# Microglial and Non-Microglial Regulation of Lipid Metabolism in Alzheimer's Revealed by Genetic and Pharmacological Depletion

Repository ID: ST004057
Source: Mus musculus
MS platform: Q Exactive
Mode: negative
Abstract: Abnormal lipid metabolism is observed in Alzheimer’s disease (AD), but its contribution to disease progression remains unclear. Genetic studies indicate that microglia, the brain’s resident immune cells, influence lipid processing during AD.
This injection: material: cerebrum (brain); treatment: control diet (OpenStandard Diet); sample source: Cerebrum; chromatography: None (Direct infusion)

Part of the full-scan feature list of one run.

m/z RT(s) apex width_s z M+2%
729.012 5 2.9e4 3 - -
699.476 5 2.0e4 2 - -
747.494 5 8.8e3 3 - -
948.478 5 1.9e4 5 - -
779.576 5 1.6e4 7 - -
902.636 6 2.6e4 5 - -
875.609 6 2.3e4 6 - -
867.506 6 1.8e4 9 - -
781.512 6 1.6e4 6 - -
733.705 6 1.5e4 3 - -
711.366 7 1.4e4 3 - -
644.473 7 2.9e4 3 - -
744.552 7 2.7e4 10 - -
630.375 7 2.5e4 2 - -
646.360 7 1.8e4 3 - -
758.386 7 1.7e4 7 - -
717.615 7 1.7e4 3 - -
790.499 7 1.2e4 6 - -
649.406 7 1.2e4 6 - -
595.384 7 1.2e4 6 - -
830.532 8 3.3e4 6 1 -
699.476 8 3.3e4 2 2 -
724.498 8 3.2e4 5 - -
841.499 8 3.2e4 6 1 -
889.578 8 3.2e4 6 - -
860.540 8 2.8e4 5 - -
796.985 8 2.8e4 10 2 -
818.532 8 2.8e4 6 - -
758.495 8 2.8e4 7 - -
716.521 8 2.7e4 6 - -
593.549 8 2.6e4 4 - -
774.998 8 2.5e4 12 - -
683.499 8 2.5e4 5 - -
902.600 8 2.5e4 6 - -
589.409 8 2.5e4 6 - -
741.381 8 2.5e4 6 - -
898.505 8 2.4e4 4 - -
908.534 8 2.4e4 5 - -
871.531 8 2.3e4 6 - -
719.464 8 2.2e4 5 - -
826.549 8 2.1e4 4 - -
754.572 8 2.0e4 14 - -
602.426 8 2.0e4 4 - -
569.455 8 1.9e4 7 - -
657.484 8 1.9e4 5 - -
891.595 8 1.8e4 5 - -
565.409 8 1.8e4 4 - -
601.530 8 1.8e4 4 - -
764.755 8 1.3e4 3 - -
729.541 8 2.7e4 5 - -
700.525 8 2.6e4 4 - -
736.724 8 2.5e4 6 - -
830.589 8 2.3e4 4 - -
751.525 8 1.7e4 3 - -
727.525 8 1.5e4 6 - -
677.549 8 7.6e3 7 - -
872.635 9 2.4e4 10 - -
866.588 9 1.9e4 13 - -
633.330 9 1.6e4 8 - -
583.456 10 1.0e4 4 - -
603.388 10 9.6e3 3 - -
834.579 10 2.3e4 5 - -
785.550 10 2.2e4 12 - -
739.379 10 1.9e4 3 - -
645.475 10 1.7e4 2 - -
745.556 10 1.5e4 10 - -
654.289 10 1.3e4 4 - -
721.962 11 2.5e4 16 - -
841.565 11 2.4e4 11 - -
787.566 11 1.7e4 12 - -
635.595 11 1.5e4 5 - -
694.356 11 1.3e4 13 - -
943.538 12 2.3e4 8 - -
747.495 12 1.9e4 12 - -
805.518 12 3.1e4 39 - -
871.531 12 2.9e4 6 - -
801.545 12 2.2e4 9 - -
776.555 13 2.9e4 9 - -
846.525 13 2.4e4 11 - -
812.578 13 2.1e4 5 - -
555.424 13 1.9e4 5 - -
829.550 13 1.7e4 9 - -
819.534 13 1.6e4 7 - -
644.957 14 1.5e4 4 - -
795.548 15 2.2e4 5 - -
888.479 15 2.1e4 14 - -
787.394 15 2.1e4 4 - -
674.395 15 1.8e4 5 - -
689.393 15 1.6e4 7 - -
563.502 15 1.6e4 6 - -
659.547 15 1.5e4 4 - -
563.369 15 1.5e4 3 - -
647.237 15 1.5e4 8 - -
727.526 15 1.4e4 3 - -
751.544 15 3.1e4 12 - -
747.533 15 3.1e4 5 2 -
569.403 15 3.0e4 3 - -
604.313 15 2.9e4 5 - -
795.442 15 2.5e4 4 - -
637.538 15 2.3e4 6 - -
563.333 15 2.2e4 13 - -
653.606 15 2.1e4 4 - -
557.418 15 2.1e4 3 - -
669.565 15 2.1e4 4 - -
817.500 15 2.1e4 15 - -
581.476 15 2.0e4 6 - -
681.665 15 1.9e4 3 - -
598.358 15 1.8e4 13 - -
783.498 15 1.7e4 7 - -
783.476 15 1.5e4 4 - -
575.429 15 1.5e4 4 - -
721.334 16 1.8e4 13 - -
655.550 16 1.8e4 5 - -
623.295 16 1.8e4 5 - -
826.549 16 1.6e4 5 - -
649.406 16 1.5e4 6 - -
765.524 16 1.4e4 9 - -
745.499 17 9.5e3 2 - -
970.936 17 9.2e3 2 - -
599.487 19 1.5e4 8 - -
569.512 19 1.9e4 4 - -
587.345 19 1.3e4 2 - -
892.928 19 1.2e4 6 - -
750.740 20 3.1e4 13 - -
819.516 20 2.8e4 3 - -
884.609 20 2.8e4 19 - -
597.435 20 2.7e4 4 - -
609.287 20 2.3e4 5 - -
678.646 20 2.3e4 9 - -
778.572 20 2.3e4 8 - -
589.445 20 2.1e4 6 - -
622.583 20 2.0e4 13 - -
587.429 20 1.7e4 4 - -
893.534 20 1.6e4 7 - -
617.355 20 1.5e4 5 - -
597.472 20 1.5e4 7 - -
657.484 20 1.5e4 5 - -
582.516 20 1.3e4 6 - -
581.273 20 2.3e4 3 - -
645.448 22 1.6e4 9 - -
573.328 23 3.2e4 17 - -
644.958 23 2.8e4 8 - -
834.493 23 2.3e4 4 - -
785.992 23 2.2e4 3 - -
768.528 23 2.1e4 14 - -
556.500 23 2.0e4 15 - -
559.951 23 2.0e4 7 - -
842.503 23 1.9e4 19 - -
803.561 23 1.8e4 3 - -
667.649 23 1.7e4 5 - -
647.236 23 1.7e4 5 - -
573.414 23 1.6e4 8 - -
593.285 23 1.4e4 4 - -
635.596 23 1.7e4 8 - -
747.533 24 2.3e4 5 - -
818.532 25 2.7e4 27 - -
796.483 25 2.7e4 9 - -
699.476 25 2.5e4 5 - -
569.455 25 2.4e4 10 - -
721.962 25 2.3e4 5 - -
834.579 25 1.9e4 9 - -
742.938 25 1.7e4 3 - -
740.511 25 1.7e4 4 - -
682.444 25 1.7e4 4 - -
982.840 25 1.6e4 7 - -
595.384 25 1.6e4 7 - -
783.498 25 1.6e4 5 - -
617.355 25 1.5e4 6 - -
794.567 25 1.5e4 4 - -
693.549 25 2.6e4 5 - -
846.525 25 1.8e4 7 - -
563.502 26 2.6e4 13 - -
812.578 26 1.8e4 6 - -
649.406 26 1.4e4 5 - -
610.279 27 2.5e4 5 - -
783.978 27 2.4e4 6 - -
917.536 27 2.3e4 4 - -
693.527 27 2.3e4 5 - -
722.507 27 2.2e4 11 - -
960.932 27 2.2e4 9 - -
677.555 27 7.3e3 6 - -
771.476 27 3.1e4 8 - -
728.556 27 2.7e4 4 - -
716.520 27 2.4e4 4 - -
892.531 28 3.3e4 8 - -
792.541 28 3.3e4 4 - -
847.640 28 3.3e4 9 - -
668.589 28 3.3e4 25 - -
957.749 28 3.2e4 12 - -
843.591 28 3.2e4 6 - -
764.521 28 3.2e4 5 - -
851.524 28 3.2e4 4 - -
599.487 28 3.2e4 3 - -
712.463 28 3.2e4 5 - -
697.596 28 3.2e4 8 - -
777.768 28 3.1e4 8 - -
575.466 28 3.1e4 12 - -
601.360 28 3.0e4 5 - -
889.558 28 2.9e4 11 - -
776.553 28 2.9e4 7 - -
941.802 28 2.9e4 8 - -
635.596 28 2.8e4 6 - -
749.530 28 2.8e4 7 - -
661.540 28 2.7e4 9 - -
720.516 28 2.7e4 4 - -
555.388 28 2.7e4 7 - -
703.515 28 2.7e4 12 - -
581.476 28 2.7e4 7 - -
943.538 28 2.6e4 4 - -
791.783 28 2.6e4 2 - -
671.559 28 2.6e4 15 - -
793.726 28 2.5e4 8 - -
746.485 28 2.5e4 9 - -
664.425 28 2.5e4 17 - -
865.569 28 2.5e4 8 - -
700.498 28 2.5e4 11 - -
587.345 28 2.5e4 8 - -
785.550 28 2.4e4 3 - -
583.419 28 2.4e4 8 - -
779.710 28 2.4e4 10 - -
902.636 28 2.4e4 6 - -
727.545 28 2.4e4 10 - -
725.627 28 2.3e4 7 - -
565.409 28 2.2e4 8 - -
830.589 28 2.2e4 30 - -
758.468 28 2.1e4 5 - -
561.414 28 1.9e4 3 - -
559.398 28 1.9e4 11 - -
579.533 28 1.9e4 14 - -
602.426 28 1.9e4 11 - -
675.484 28 1.9e4 8 - -
596.469 28 1.9e4 17 - -
686.519 28 1.9e4 7 - -
623.296 28 1.8e4 4 - -
604.313 28 3.4e4 25 - -
611.094 28 2.9e4 15 - -
742.536 28 2.8e4 3 - -
667.622 28 2.7e4 13 - -
571.455 28 2.3e4 14 - -
607.359 28 2.2e4 12 - -
577.445 29 3.3e4 5 - -
718.464 29 3.1e4 8 - -
796.985 29 2.6e4 8 - -
551.502 29 2.6e4 7 - -
721.542 29 2.6e4 5 - -
749.522 29 2.5e4 9 - -
793.499 29 2.5e4 5 - -
641.534 29 1.9e4 13 - -
612.526 29 1.5e4 8 - -
686.855 30 1.8e4 4 - -
571.348 31 1.6e4 4 - -
642.944 31 1.6e4 4 - -
604.324 31 1.4e4 7 - -
748.035 31 3.1e4 5 - -
758.969 31 2.5e4 5 - -
593.368 31 1.5e4 5 - -
609.507 32 1.8e4 5 - -
603.249 32 1.7e4 11 - -
585.507 32 1.5e4 7 - -
667.650 32 1.5e4 5 - -
719.465 32 1.4e4 9 - -
809.551 32 3.1e4 11 - -
663.627 32 2.5e4 6 - -
669.565 32 2.5e4 19 - -
766.698 32 2.4e4 3 - -
880.509 32 2.3e4 19 - -
728.557 32 2.3e4 3 - -
559.361 32 2.3e4 18 - -
801.402 32 2.2e4 3 - -
768.528 32 2.1e4 7 - -
646.360 32 2.1e4 5 - -
749.531 32 2.0e4 4 - -
716.520 32 2.0e4 4 - -
711.365 32 1.9e4 4 - -
593.285 32 1.9e4 5 - -
653.606 32 1.8e4 4 - -
877.587 32 1.6e4 8 - -
581.273 32 1.5e4 7 - -
585.363 32 1.5e4 5 - -
569.512 32 1.4e4 5 - -
614.506 32 1.4e4 6 - -
659.945 32 1.4e4 7 - -
846.525 33 2.0e4 8 - -
699.476 33 1.5e4 4 - -
711.436 33 1.7e4 4 - -
752.847 34 1.6e4 7 - -
958.752 35 1.3e4 4 - -
583.528 35 2.5e4 16 - -
696.620 35 2.4e4 38 - -
559.398 35 2.4e4 4 - -
791.784 35 2.1e4 2 - -
740.512 35 2.0e4 7 - -
860.542 35 1.9e4 14 - -
722.510 35 1.8e4 12 - -
641.534 35 1.7e4 5 - -
587.429 35 1.6e4 6 - -
938.830 35 1.2e4 3 - -
725.627 36 1.9e4 10 - -
637.575 36 1.7e4 6 - -
557.308 36 1.7e4 9 - -
593.440 36 1.3e4 4 - -
785.489 38 3.3e4 26 - -
589.409 38 2.6e4 7 - -
742.536 38 2.4e4 12 - -
721.962 38 2.4e4 20 - -
703.516 38 2.3e4 15 - -
666.441 38 2.2e4 5 - -
795.441 38 2.2e4 14 - -
836.576 38 2.1e4 20 - -
728.556 38 2.1e4 5 - -
778.572 38 2.1e4 10 - -
694.356 38 2.1e4 9 - -
736.438 38 2.0e4 14 - -
633.331 38 2.0e4 5 - -
674.395 38 2.0e4 7 - -
638.294 38 1.9e4 14 - -
908.638 38 1.7e4 6 - -
563.333 39 1.9e4 15 - -
603.388 39 1.5e4 5 - -
867.504 39 1.3e4 5 - -
602.426 39 1.8e4 5 - -
788.972 39 1.6e4 3 - -
747.533 40 2.4e4 13 - -
929.720 40 1.6e4 5 - -
555.388 40 1.6e4 7 - -
678.462 40 3.1e4 4 - -
758.468 40 2.7e4 7 - -
913.578 40 2.6e4 19 1 -
941.802 40 2.3e4 11 - -
892.642 40 2.3e4 15 - -
623.295 40 2.1e4 6 - -
785.991 40 2.1e4 5 - -
727.545 40 2.1e4 8 - -
722.709 40 2.0e4 3 - -
689.393 40 1.9e4 3 - -
577.481 40 1.9e4 9 - -
585.508 40 1.8e4 2 - -
663.627 40 1.8e4 5 - -
635.596 40 1.8e4 4 - -
704.404 40 1.7e4 5 - -
724.652 40 1.6e4 3 - -
823.542 40 1.5e4 6 - -
783.498 40 1.5e4 3 - -
817.500 40 1.3e4 3 - -
604.324 41 2.3e4 4 - -
783.978 41 2.2e4 5 - -
853.576 41 1.9e4 3 - -
880.608 41 1.9e4 4 - -
622.583 41 1.9e4 6 - -
803.561 42 2.0e4 10 - -
752.683 42 1.9e4 9 - -
683.499 42 1.8e4 5 - -
686.855 42 1.4e4 7 - -
973.835 42 1.5e4 5 - -
868.948 43 1.5e4 3 - -
576.953 44 3.0e4 9 - -
747.495 44 2.5e4 4 - -
721.461 44 2.4e4 6 - -
609.507 44 2.2e4 11 - -
571.348 44 1.8e4 10 - -
678.646 44 1.6e4 7 - -
744.552 44 2.8e4 15 - -
689.393 44 2.6e4 4 - -
588.505 44 2.2e4 14 - -
818.580 44 2.1e4 7 - -
728.557 44 2.1e4 6 - -
694.954 44 2.1e4 16 - -
850.569 44 2.0e4 10 - -
794.567 44 1.7e4 6 - -
589.445 44 1.7e4 4 - -
720.516 44 1.6e4 10 - -
557.440 45 2.7e4 11 - -
598.358 45 2.5e4 13 - -
738.667 45 2.5e4 10 - -
609.287 45 2.3e4 9 - -
685.515 45 2.3e4 12 1 -
603.249 45 2.1e4 8 - -
555.461 45 2.1e4 16 - -
598.511 45 2.0e4 21 - -
585.487 45 2.0e4 7 - -
770.636 45 1.9e4 8 - -
749.520 45 1.9e4 5 - -
717.614 45 1.8e4 12 - -
796.513 45 1.8e4 14 - -
842.931 45 1.7e4 7 - -
581.273 45 1.6e4 8 - -
942.806 45 1.6e4 3 - -
665.349 45 1.5e4 9 - -
731.549 45 1.5e4 4 - -
597.571 45 3.2e4 6 - -
862.553 45 2.5e4 8 - -
681.665 45 2.4e4 7 - -
584.474 45 2.4e4 13 - -
559.398 45 2.1e4 9 - -
722.709 45 2.1e4 5 - -
722.450 45 2.1e4 7 - -
795.548 45 2.1e4 5 - -
646.360 45 2.0e4 11 - -
667.650 45 1.9e4 12 - -
976.782 45 1.9e4 7 - -
